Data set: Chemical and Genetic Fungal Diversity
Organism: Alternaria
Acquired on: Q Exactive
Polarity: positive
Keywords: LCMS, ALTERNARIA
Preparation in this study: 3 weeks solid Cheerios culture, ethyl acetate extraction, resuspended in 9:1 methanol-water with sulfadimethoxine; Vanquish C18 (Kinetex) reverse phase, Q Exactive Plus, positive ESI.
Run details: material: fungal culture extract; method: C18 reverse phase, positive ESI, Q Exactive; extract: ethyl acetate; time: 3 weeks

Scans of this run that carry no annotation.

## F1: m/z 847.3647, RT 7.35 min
650.2618 6
606.2371 9
476.1225 24
449.1317 16
448.1277 93
432.0960 14
393.0677 11
392.0651 100
336.0029 15
201.1633 9

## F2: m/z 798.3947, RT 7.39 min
798.3981 30
608.2286 21
564.2021 19
495.1927 22
455.1694 15
454.1660 100
451.1664 11
411.1428 12
410.1399 94
408.1238 26

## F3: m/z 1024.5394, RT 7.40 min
681.3114 18
680.3083 92
637.2905 31
610.2623 18
609.2592 100
465.1302 75
440.1880 10
438.1429 17
421.1407 10
412.1554 30

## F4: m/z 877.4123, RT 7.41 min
680.3087 100
662.2995 47
609.2591 76
483.2057 30
465.1304 95
448.1273 94
438.1430 85
392.0646 86
364.0702 30
232.0936 29

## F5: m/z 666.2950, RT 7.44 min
666.2905 33
623.2752 25
596.2478 17
595.2446 73
451.1148 100
424.1275 25
412.1556 24
407.1252 15
398.1408 12
350.0547 10

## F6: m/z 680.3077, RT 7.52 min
680.3097 39
637.2911 26
610.2626 17
609.2595 85
465.1304 100
440.1878 13
438.1430 28
421.1404 15
412.1555 38
364.0704 16

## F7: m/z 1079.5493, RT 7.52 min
681.3118 21
680.3087 90
637.2917 30
610.2622 17
609.2593 100
465.1304 83
440.1875 12
438.1429 19
421.1413 12
412.1557 35

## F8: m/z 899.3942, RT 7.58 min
681.3123 17
680.3087 79
637.2911 26
610.2631 18
609.2596 100
466.1342 12
465.1306 92
440.1880 14
438.1424 20
412.1558 43

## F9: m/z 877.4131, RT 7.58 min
680.3087 100
662.2985 46
609.2593 80
483.2053 31
465.1306 90
448.1274 93
438.1432 79
412.1548 26
392.0649 77
364.0708 27

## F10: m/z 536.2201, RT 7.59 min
496.1957 7
495.1929 35
472.1761 8
455.1689 17
454.1659 100
451.1662 7
411.1423 9
410.1398 56
409.1342 4
408.1241 24

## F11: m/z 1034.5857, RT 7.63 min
681.3117 16
680.3088 100
637.2913 31
610.2625 16
609.2595 100
465.1306 81
440.1879 10
438.1432 17
421.1407 10
412.1557 31

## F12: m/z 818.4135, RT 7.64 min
622.3121 3
621.3085 14
577.2831 8
420.1781 12
419.1742 100

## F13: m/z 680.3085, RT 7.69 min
680.3087 40
637.2911 25
610.2626 20
609.2594 86
466.1333 14
465.1303 100
438.1430 27
421.1407 16
412.1555 38
364.0705 16

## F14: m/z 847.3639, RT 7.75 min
476.1225 17
449.1313 15
448.1277 93
432.0958 11
424.1275 8
393.0679 11
392.0652 100
350.0544 6
336.0030 15
184.0730 16

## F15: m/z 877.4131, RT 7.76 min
680.3087 100
662.2992 50
609.2596 78
483.2050 29
465.1306 95
448.1274 91
438.1432 81
412.1554 32
392.0649 83
364.0706 32

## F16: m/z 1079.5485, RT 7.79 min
681.3120 21
680.3083 87
637.2917 29
610.2627 19
609.2593 100
465.1303 92
440.1876 12
438.1428 22
421.1409 12
412.1555 35

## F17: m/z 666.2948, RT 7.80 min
666.2938 39
623.2752 26
596.2480 18
595.2447 90
451.1147 100
434.1115 11
424.1278 27
412.1559 27
407.1248 14
398.1400 14

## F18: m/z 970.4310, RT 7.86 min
970.4365 14
543.1461 9
542.1428 22
526.1445 18
525.1395 79
524.1323 24
508.1343 31
507.1287 100
506.1216 41
492.1056 23

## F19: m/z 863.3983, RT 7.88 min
666.2939 93
595.2452 82
465.1303 62
451.1149 84
448.1270 60
438.1430 56
434.1117 100
424.1275 80
392.0647 75
378.0494 67

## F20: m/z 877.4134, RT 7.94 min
680.3088 94
662.2992 45
609.2595 83
483.2050 29
465.1305 100
448.1273 89
438.1431 79
412.1556 29
392.0648 79
364.0703 33

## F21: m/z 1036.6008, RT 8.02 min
681.3109 16
680.3087 95
637.2913 29
610.2624 16
609.2596 100
465.1306 70
440.1879 8
438.1429 17
421.1411 9
412.1557 27

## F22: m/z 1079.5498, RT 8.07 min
681.3113 22
680.3085 86
637.2915 30
610.2627 20
609.2593 100
466.1339 10
465.1303 79
440.1875 11
438.1427 20
412.1555 34

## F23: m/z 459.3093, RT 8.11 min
459.3029 95
315.2307 100
191.1061 24
149.1320 50
109.1009 18
107.0852 18
95.0853 26
83.0853 23
81.0697 26
69.0698 55

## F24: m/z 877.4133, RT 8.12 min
680.3085 100
662.2988 50
609.2595 81
483.2056 29
465.1305 95
448.1273 89
438.1432 77
412.1557 28
392.0646 68
364.0705 33

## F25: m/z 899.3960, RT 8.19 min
899.3890 15
681.3110 17
680.3086 78
637.2911 29
610.2624 20
609.2594 100
465.1304 89
438.1431 23
421.1404 13
412.1556 39

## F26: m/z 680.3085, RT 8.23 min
680.3086 44
637.2910 28
610.2626 21
609.2595 96
465.1303 100
440.1876 14
438.1430 30
421.1408 15
412.1555 42
364.0705 16

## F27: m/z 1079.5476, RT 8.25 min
681.3115 21
680.3080 93
637.2915 30
610.2621 19
609.2590 100
466.1336 11
465.1300 85
440.1874 12
438.1423 21
412.1554 35

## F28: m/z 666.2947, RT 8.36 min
666.2933 33
623.2748 23
596.2479 14
595.2443 80
452.1176 10
451.1144 100
424.1273 21
412.1556 23
407.1240 14
398.1400 15

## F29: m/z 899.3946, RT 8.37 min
681.3110 20
680.3079 79
637.2903 27
610.2617 23
609.2589 100
466.1325 13
465.1300 89
440.1871 14
438.1424 23
412.1552 40

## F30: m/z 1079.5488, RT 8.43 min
681.3115 19
680.3079 86
637.2912 28
610.2620 18
609.2589 100
465.1299 83
440.1872 12
438.1423 20
421.1403 11
412.1552 36
